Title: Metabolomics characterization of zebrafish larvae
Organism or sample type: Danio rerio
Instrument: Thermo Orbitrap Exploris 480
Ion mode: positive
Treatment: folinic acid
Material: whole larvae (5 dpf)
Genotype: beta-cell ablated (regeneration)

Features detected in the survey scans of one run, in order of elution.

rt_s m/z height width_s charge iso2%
325 858.596 2.1e5 58 - -
325 101.071 1.4e5 7 - -
325 372.117 1.3e5 10 - -
325 83.060 1.2e5 5 - -
326 137.049 3.3e5 4 - -
326 374.132 1.3e5 9 - -
327 533.185 3.7e5 17 1 -
327 555.167 1.4e5 18 - -
327 238.123 9.3e4 4 - -
327 89.842 8.2e4 7 - -
327 196.083 7.7e4 22 - -
329 92.510 1.0e5 16 - -
329 717.526 1.0e5 9 - -
329 815.541 8.0e4 32 - -
329 86.952 7.9e4 9 - -
329 92.286 1.1e5 7 - -
329 84.062 8.4e4 13 - -
331 236.094 2.5e5 28 - -
331 260.161 1.7e5 8 - -
331 195.141 8.3e4 37 - -
331 300.095 8.2e4 11 - -
331 772.527 7.7e4 28 - -
331 238.073 3.0e5 26 - -
331 86.727 2.7e5 30 - -
331 198.155 1.3e5 19 - -
331 769.557 1.0e5 49 - -
331 166.068 8.5e4 27 - -
331 752.558 7.2e4 7 - -
332 101.071 2.2e5 3 - -
332 351.152 9.0e4 6 - -
333 188.092 2.4e5 17 - -
333 459.148 1.5e5 8 - -
333 498.165 8.1e4 14 - -
334 86.952 7.2e4 5 - -
335 193.091 1.9e5 24 - -
335 249.127 8.2e4 7 - -
335 221.080 7.3e4 24 - -
335 238.118 2.6e5 20 - -
335 257.113 1.5e5 26 - -
335 238.127 1.2e5 22 - -
335 241.101 9.5e4 24 - -
335 859.602 8.5e4 55 - -
336 273.121 2.8e5 24 - -
336 92.510 1.2e5 5 - -
336 283.151 1.0e5 23 - -
336 776.521 7.8e4 7 - -
337 86.840 5.9e5 37 - -
337 82.053 5.5e5 23 - -
337 302.207 4.3e5 20 1 -
337 497.162 2.9e5 22 - -
337 796.581 1.5e5 45 1 -
337 89.842 1.0e5 11 - -
337 816.592 9.1e4 28 - -
337 84.062 9.1e4 12 - -
337 278.106 4.7e5 25 - -
337 240.080 4.6e5 35 1 -
337 296.146 2.7e5 15 - -
337 165.054 2.5e5 25 - -
337 258.059 1.8e5 14 - -
337 236.062 1.6e5 9 - -
337 692.523 1.6e5 30 - -
337 803.539 1.5e5 35 - -
337 523.371 1.1e5 7 - -
337 195.075 1.1e5 20 - -
337 269.108 9.0e4 22 - -
337 178.072 8.3e4 16 - -
337 676.499 7.1e4 28 - -
338 283.123 4.9e5 24 - -
338 276.050 4.0e5 26 - -
338 218.067 1.2e5 26 - -
339 237.123 1.2e5 16 - -
339 267.134 9.8e4 14 - -
339 267.172 7.4e4 9 - -
339 238.064 1.5e5 13 - -
340 92.510 1.2e5 4 - -
340 277.104 9.1e4 26 - -
341 268.104 5.1e5 28 - -
341 238.114 3.6e5 22 - -
341 802.535 2.7e5 49 - -
341 838.606 2.6e5 39 1 -
341 780.629 2.0e5 32 - -
341 194.104 1.1e5 18 - -
341 807.475 9.6e4 9 - -
341 86.952 9.2e4 3 - -
341 238.000 8.4e4 5 - -
341 780.675 8.1e4 13 - -
341 817.595 7.4e4 12 - -
341 401.143 2.8e5 20 - -
343 84.062 9.4e4 3 - -
343 174.065 8.2e4 20 - -
343 78.287 8.0e4 17 - -
343 327.106 7.9e4 18 - -
344 92.510 1.3e5 4 - -
344 402.145 7.1e4 10 - -
345 89.618 2.4e5 25 - -
345 768.551 2.0e5 102 - -
345 86.953 1.0e5 4 - -
345 508.366 7.6e4 14 - -
346 295.165 3.7e5 23 - -
346 174.059 2.4e5 25 - -
